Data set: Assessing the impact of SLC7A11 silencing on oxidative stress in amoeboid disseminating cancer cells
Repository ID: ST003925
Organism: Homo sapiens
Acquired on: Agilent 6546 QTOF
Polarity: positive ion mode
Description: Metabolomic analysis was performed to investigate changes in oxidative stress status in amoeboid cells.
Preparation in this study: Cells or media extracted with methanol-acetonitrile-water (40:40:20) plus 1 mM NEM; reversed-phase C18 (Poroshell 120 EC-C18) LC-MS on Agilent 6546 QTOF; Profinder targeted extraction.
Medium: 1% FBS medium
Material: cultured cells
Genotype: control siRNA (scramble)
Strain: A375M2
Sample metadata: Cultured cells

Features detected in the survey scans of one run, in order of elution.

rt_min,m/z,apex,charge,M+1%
18.79,331.149,5.6e3,-,-
18.79,415.269,5.6e3,-,-
18.79,383.276,5.5e3,-,-
18.79,405.259,5.3e3,-,-
18.81,387.269,7.2e3,-,-
18.81,349.233,6.8e3,-,-
18.81,391.327,6.8e3,-,-
18.81,581.900,6.6e3,-,-
18.83,491.223,9.7e3,-,-
18.83,299.217,9.3e3,-,-
18.83,311.183,7.7e3,-,-
18.83,314.341,6.8e3,-,-
18.84,585.300,1.6e4,1,45
18.84,341.152,7.1e3,-,-
18.84,385.176,6.5e3,-,-
18.86,222.148,2.1e4,1,20
18.86,358.348,2.0e4,1,36
18.86,773.398,1.8e4,-,-
18.86,399.097,1.6e4,1,29
18.86,606.893,1.4e4,2,55
18.86,244.129,8.7e3,-,-
18.86,741.412,8.2e3,1,55
18.86,166.085,6.5e3,-,-
18.86,895.509,5.3e3,-,-
18.86,317.207,5.2e3,-,-
18.88,226.950,1.1e4,-,-
18.88,381.086,9.2e3,-,-
18.88,105.043,6.7e3,-,-
18.88,603.921,6.3e3,-,-
18.88,879.514,5.8e3,-,-
18.88,389.390,5.3e3,-,-
18.89,484.228,1.7e4,1,31
18.89,543.224,1.3e4,-,-
18.89,385.376,8.6e3,-,-
18.89,221.095,8.5e3,-,-
18.89,520.333,5.6e3,-,-
18.91,437.191,1.4e4,-,-
18.91,581.253,8.6e3,-,-
18.91,496.326,7.4e3,2,57
18.91,301.140,6.4e3,-,-
18.91,366.267,5.7e3,-,-
18.91,542.318,5.6e3,-,-
18.93,487.227,9.6e3,-,-
18.93,607.240,9.1e3,-,-
18.93,881.529,7.6e3,1,57
18.93,471.217,5.2e3,-,-
18.94,429.186,1.1e4,-,-
18.94,585.381,9.9e3,-,-
18.94,391.209,8.3e3,-,-
18.94,481.401,6.5e3,-,-
18.94,379.128,6.3e3,-,-
18.94,353.228,5.6e3,-,-
18.94,204.038,5.6e3,-,-
18.94,403.149,5.2e3,-,-
18.96,901.512,1.1e4,1,57
18.96,542.293,6.3e3,-,-
18.96,323.196,6.0e3,-,-
18.98,119.085,2.4e4,-,-
18.98,598.248,2.4e4,1,30
18.98,734.505,1.3e4,1,66
18.98,369.382,1.3e4,-,-
18.98,433.180,1.1e4,-,-
18.98,885.518,9.1e3,1,86
18.98,395.202,8.7e3,-,-
18.98,645.311,8.3e3,-,-
18.98,443.259,7.9e3,-,-
18.98,541.238,6.7e3,-,-
18.98,666.236,6.3e3,-,-
19.00,268.298,2.0e4,-,-
19.00,581.901,1.2e4,2,82
19.00,636.332,8.2e3,-,-
19.00,325.198,7.8e3,-,-
19.00,351.028,6.5e3,-,-
19.00,519.345,5.3e3,-,-
19.01,969.664,1.3e4,-,-
19.01,416.371,6.6e3,-,-
19.01,370.385,6.0e3,-,-
19.01,433.160,5.8e3,-,-
19.01,321.251,5.7e3,-,-
19.01,321.202,5.7e3,-,-
19.01,928.667,5.5e3,-,-
19.03,504.278,1.7e4,1,34
19.03,365.264,1.6e4,-,-
19.03,251.124,1.6e4,-,-
19.03,643.295,5.9e3,-,-
19.03,473.342,5.6e3,-,-
19.05,584.379,2.3e4,2,76
19.05,337.118,2.3e4,1,26
19.05,435.170,1.6e4,-,-
19.05,475.322,1.5e4,1,36
19.05,329.170,1.2e4,-,-
19.05,519.178,1.2e4,-,-
19.05,470.366,8.7e3,-,-
19.05,425.126,8.2e3,-,-
19.05,735.352,6.3e3,-,-
19.05,322.241,5.9e3,-,-
19.05,315.136,5.8e3,-,-
19.05,491.222,5.7e3,-,-
19.05,335.100,5.6e3,-,-
19.05,918.536,5.5e3,-,-
19.06,671.298,6.7e3,-,-
19.06,439.264,6.4e3,-,-
19.08,556.454,1.9e4,1,49
19.08,607.240,1.6e4,-,-
19.08,437.212,1.3e4,1,38
19.08,315.155,1.1e4,-,-
19.08,265.177,7.4e3,-,-
19.08,964.707,6.4e3,1,60
19.08,623.272,6.1e3,-,-
19.08,289.176,5.6e3,-,-
19.10,451.191,2.3e4,1,21
19.10,428.371,2.1e4,1,25
19.10,320.254,1.7e4,-,-
19.10,285.184,1.2e4,-,-
19.10,397.196,9.6e3,-,-
19.10,426.341,9.6e3,-,-
19.10,409.235,6.9e3,-,-
19.10,592.366,5.4e3,-,-
19.11,388.359,2.6e4,1,33
19.11,659.255,2.0e4,1,41
19.11,499.227,1.2e4,-,-
19.11,349.058,9.1e3,-,-
19.11,431.217,8.6e3,-,-
19.11,327.076,5.7e3,-,-
19.13,354.408,2.2e4,-,-
19.13,539.316,2.2e4,1,31
19.13,382.314,1.4e4,-,-
19.13,200.200,1.3e4,-,-
19.13,789.354,1.1e4,1,53
19.13,472.227,9.6e3,-,-
19.13,365.284,8.2e3,-,-
19.13,383.276,7.7e3,-,-
19.13,560.389,7.0e3,-,-
19.15,207.115,1.1e4,-,-
19.15,367.166,9.6e3,-,-
19.15,391.281,9.1e3,-,-
19.15,241.176,7.2e3,-,-
19.15,369.222,5.3e3,-,-
19.15,393.186,5.2e3,-,-
19.16,255.192,1.3e4,-,-
19.16,321.260,1.1e4,-,-
19.16,631.284,6.4e3,-,-
19.16,531.256,6.0e3,-,-
19.16,275.171,5.4e3,-,-
19.18,397.139,2.4e4,1,34
19.18,389.267,2.1e4,1,28
19.18,423.197,9.8e3,-,-
19.18,691.260,9.5e3,-,-
19.18,642.234,9.4e3,-,-
19.18,377.171,9.0e3,-,-
19.18,1081.543,8.7e3,-,-
19.18,273.146,8.5e3,-,-
19.18,710.221,7.5e3,-,-
19.18,509.225,7.4e3,-,-
19.18,571.218,6.2e3,-,-
19.18,513.340,5.4e3,-,-
19.20,439.228,2.6e4,1,32
19.20,611.243,2.2e4,1,40
19.20,559.888,1.2e4,-,-
19.20,561.207,9.9e3,-,-
19.20,324.194,9.7e3,-,-
19.20,400.394,8.9e3,-,-
19.20,920.681,8.3e3,1,59
19.20,352.179,7.4e3,-,-
19.20,351.190,5.6e3,-,-
19.20,429.277,5.6e3,-,-
19.20,943.661,5.3e3,-,-
19.21,322.199,1.8e4,-,-
19.21,596.331,1.1e4,1,49
19.21,307.233,6.1e3,-,-
19.21,713.331,5.7e3,-,-
19.23,562.366,2.5e4,-,-
19.23,549.228,1.9e4,1,32
19.23,618.314,1.7e4,1,49
19.23,232.111,1.3e4,-,-
19.23,600.479,1.1e4,-,-
19.23,363.248,1.0e4,-,-
19.23,505.201,1.0e4,-,-
19.23,762.362,7.5e3,1,59
19.23,1102.744,5.2e3,-,-
19.23,591.404,5.2e3,-,-
19.25,199.111,1.4e4,-,-
19.25,635.264,8.5e3,-,-
19.25,405.165,7.8e3,-,-
19.25,629.221,7.7e3,-,-
19.25,259.131,7.5e3,-,-
19.25,560.391,7.4e3,-,-
19.26,537.875,1.0e4,-,-
19.26,551.370,5.7e3,-,-
19.28,435.176,1.2e4,-,-
19.28,116.052,9.7e3,-,-
19.28,392.312,7.9e3,-,-
19.28,971.310,6.4e3,-,-
19.28,279.156,5.6e3,-,-
19.28,389.190,5.5e3,-,-
19.28,1054.804,5.5e3,-,-
19.28,557.410,5.5e3,-,-
19.28,382.439,5.4e3,-,-
19.30,363.176,1.7e4,-,-
19.30,409.217,1.5e4,-,-
19.30,353.191,1.3e4,-,-
19.30,408.324,9.8e3,-,-
19.30,1101.744,8.9e3,-,-
19.30,335.254,8.4e3,-,-
19.30,636.355,7.6e3,-,-
19.30,415.271,7.3e3,-,-
19.30,399.155,6.3e3,-,-
19.30,407.201,5.8e3,-,-
19.31,245.152,2.2e4,-,-
19.31,497.219,2.0e4,1,39
19.31,562.867,1.4e4,-,-
19.31,320.226,7.4e3,-,-
19.31,371.123,5.9e3,-,-
19.31,769.378,5.8e3,-,-
19.33,641.311,2.6e4,1,41
19.33,149.022,1.8e4,-,-
19.33,444.402,1.7e4,-,-
19.33,467.202,1.3e4,-,-
19.33,519.176,9.2e3,-,-
19.33,492.212,8.3e3,-,-
19.33,876.657,8.0e3,-,-
19.33,181.158,7.1e3,-,-
19.33,920.687,6.2e3,-,-
19.33,355.068,5.2e3,-,-
19.35,383.160,1.9e4,1,35
19.36,185.131,1.4e4,-,-
19.36,157.100,1.1e4,-,-
19.36,541.355,6.3e3,-,-
19.36,353.153,6.1e3,-,-
19.36,732.551,5.7e3,-,-
19.38,243.134,1.7e4,-,-
19.38,741.408,1.2e4,-,-
19.38,103.054,1.1e4,-,-
19.38,655.298,9.5e3,-,-
19.38,105.033,7.0e3,-,-
19.38,523.248,6.0e3,-,-
19.38,663.331,5.8e3,-,-
19.40,881.532,2.6e4,1,69
19.40,597.263,1.4e4,-,-
19.40,105.069,9.2e3,-,-
19.40,330.156,7.3e3,-,-
19.40,322.241,5.5e3,-,-
19.40,425.358,5.2e3,-,-
19.41,563.086,9.9e3,-,-
19.41,396.259,7.6e3,-,-
19.41,496.418,6.0e3,-,-
19.43,540.353,2.6e4,2,54
19.43,231.136,1.7e4,-,-
19.43,631.285,6.8e3,-,-
19.43,127.053,5.4e3,-,-
19.45,128.061,2.0e4,-,-
19.45,259.131,1.5e4,-,-
19.45,171.116,1.4e4,-,-
19.45,219.173,1.4e4,-,-
19.45,443.258,1.1e4,-,-
19.45,633.248,1.1e4,-,-
19.45,413.372,9.8e3,-,-
19.45,343.129,6.4e3,-,-
19.45,379.206,5.4e3,-,-
19.46,564.335,2.2e4,1,36
19.46,435.196,1.8e4,-,-
19.46,521.203,1.5e4,-,-
19.46,413.191,1.3e4,-,-
19.46,291.192,1.2e4,-,-
19.46,423.248,1.1e4,-,-
19.46,589.251,9.7e3,-,-
19.46,406.254,7.5e3,-,-
19.46,393.207,7.4e3,-,-
19.46,457.363,6.9e3,-,-
19.46,1099.757,6.7e3,-,-
19.46,916.780,6.2e3,-,-
19.48,129.069,1.2e4,-,-
19.48,445.311,8.1e3,-,-
19.48,371.220,7.3e3,-,-
19.48,285.093,6.9e3,-,-
19.48,661.314,6.4e3,-,-
19.48,526.285,6.0e3,-,-
19.48,572.362,5.8e3,-,-
19.48,141.069,5.3e3,-,-
19.50,415.207,2.3e4,1,26
19.50,572.331,2.0e4,1,49
19.50,584.484,2.0e4,1,41
19.50,600.264,2.0e4,-,-
19.50,1057.716,1.6e4,1,60
19.50,482.322,1.1e4,-,-
19.50,369.182,8.1e3,-,-
19.50,916.775,7.6e3,-,-
19.50,383.218,6.3e3,-,-
19.51,415.281,1.4e4,-,-
19.51,504.303,9.4e3,-,-
19.51,359.216,6.5e3,-,-
19.51,339.249,6.1e3,-,-
19.51,1099.778,5.7e3,-,-
19.53,467.201,1.1e4,-,-
19.53,573.242,9.2e3,1,49
19.53,477.207,7.5e3,-,-
19.53,355.264,5.5e3,-,-
19.53,694.317,5.3e3,-,-
19.53,561.393,5.3e3,-,-
19.53,565.259,5.3e3,-,-
19.55,189.126,2.4e4,-,-
19.55,389.381,1.5e4,-,-
19.55,485.227,1.3e4,-,-
19.55,193.121,6.9e3,-,-
19.55,481.281,6.7e3,-,-
19.55,831.569,5.9e3,-,-
19.55,795.538,5.8e3,-,-
19.55,128.025,5.3e3,-,-
19.56,570.382,2.1e4,1,36
19.56,313.233,1.7e4,-,-
19.56,562.319,9.8e3,-,-
19.56,832.630,8.0e3,-,-
19.56,837.338,8.0e3,-,-
19.56,576.463,6.2e3,-,-
19.56,651.404,5.5e3,-,-
19.56,882.635,5.4e3,-,-
19.56,434.335,5.2e3,-,-
19.58,270.241,2.0e4,-,-
19.58,330.262,1.0e4,-,-
19.58,269.208,7.0e3,-,-
19.58,491.220,6.8e3,-,-
19.58,1058.728,6.2e3,-,-
19.58,1008.742,6.1e3,-,-
19.58,765.525,5.5e3,-,-
19.58,547.398,5.5e3,-,-
19.60,322.270,1.0e4,-,-
19.60,693.311,9.1e3,-,-
19.60,315.190,9.1e3,-,-
19.60,400.228,6.8e3,-,-
19.60,592.581,6.1e3,-,-
19.60,1008.733,6.0e3,-,-
19.60,368.332,6.0e3,-,-
19.60,341.264,5.7e3,-,-
19.60,293.207,5.4e3,-,-
19.60,810.597,5.3e3,-,-
19.61,270.277,2.3e4,-,-
19.61,318.239,2.1e4,1,24
19.61,518.340,1.8e4,2,53
19.61,376.317,1.5e4,1,41
19.61,457.276,1.0e4,-,-
19.61,539.315,6.8e3,-,-
19.61,985.658,5.6e3,-,-
19.61,349.196,5.3e3,-,-
19.63,407.180,1.1e4,-,-
19.63,353.112,9.0e3,-,-
19.63,585.375,7.8e3,-,-
19.63,355.226,6.4e3,-,-
19.63,409.235,5.9e3,-,-
19.63,338.236,5.4e3,-,-
19.63,330.946,5.2e3,-,-
19.65,556.272,2.1e4,-,-
19.65,1035.376,1.7e4,1,60
19.65,385.197,8.4e3,-,-
19.65,711.161,6.7e3,-,-
19.65,469.217,6.6e3,-,-
19.66,435.196,2.6e4,-,-
19.66,326.950,1.5e4,-,-
19.66,175.111,1.4e4,-,-
19.66,575.331,1.2e4,-,-
19.66,471.290,1.1e4,-,-
19.66,133.100,8.9e3,-,-
19.66,336.216,8.3e3,-,-
19.66,322.237,8.1e3,-,-
19.66,651.335,7.4e3,-,-
19.66,353.314,7.3e3,-,-
19.66,179.069,6.4e3,-,-
19.66,508.367,5.4e3,-,-
19.68,1013.690,2.6e4,1,59
19.68,179.105,2.2e4,-,-
19.68,651.274,1.6e4,-,-
19.68,595.240,9.0e3,-,-
19.68,459.236,8.7e3,-,-
19.68,559.451,8.4e3,-,-
19.68,927.385,8.0e3,-,-
19.68,911.621,6.7e3,-,-
19.68,721.503,6.1e3,-,-
19.68,457.290,6.1e3,-,-
19.68,475.321,6.0e3,-,-
19.68,219.136,5.5e3,-,-
19.68,263.235,5.2e3,-,-
19.68,219.173,5.2e3,-,-
19.70,367.165,2.4e4,1,25
19.70,209.152,1.9e4,-,-
19.70,575.213,9.1e3,-,-
19.70,841.348,8.6e3,-,-
19.70,585.258,8.0e3,-,-
19.70,105.069,7.8e3,-,-
19.70,845.517,6.4e3,-,-
19.70,400.222,5.8e3,-,-
19.70,427.186,5.3e3,-,-
19.71,454.290,1.1e4,-,-
19.71,394.327,9.7e3,-,-
19.71,773.358,8.5e3,-,-
19.71,495.296,7.8e3,-,-
19.71,378.296,6.8e3,-,-
19.71,804.548,6.3e3,-,-
19.71,613.333,5.4e3,-,-
19.73,345.183,1.0e4,-,-
19.73,571.219,9.8e3,-,-
19.73,941.634,8.4e3,1,60
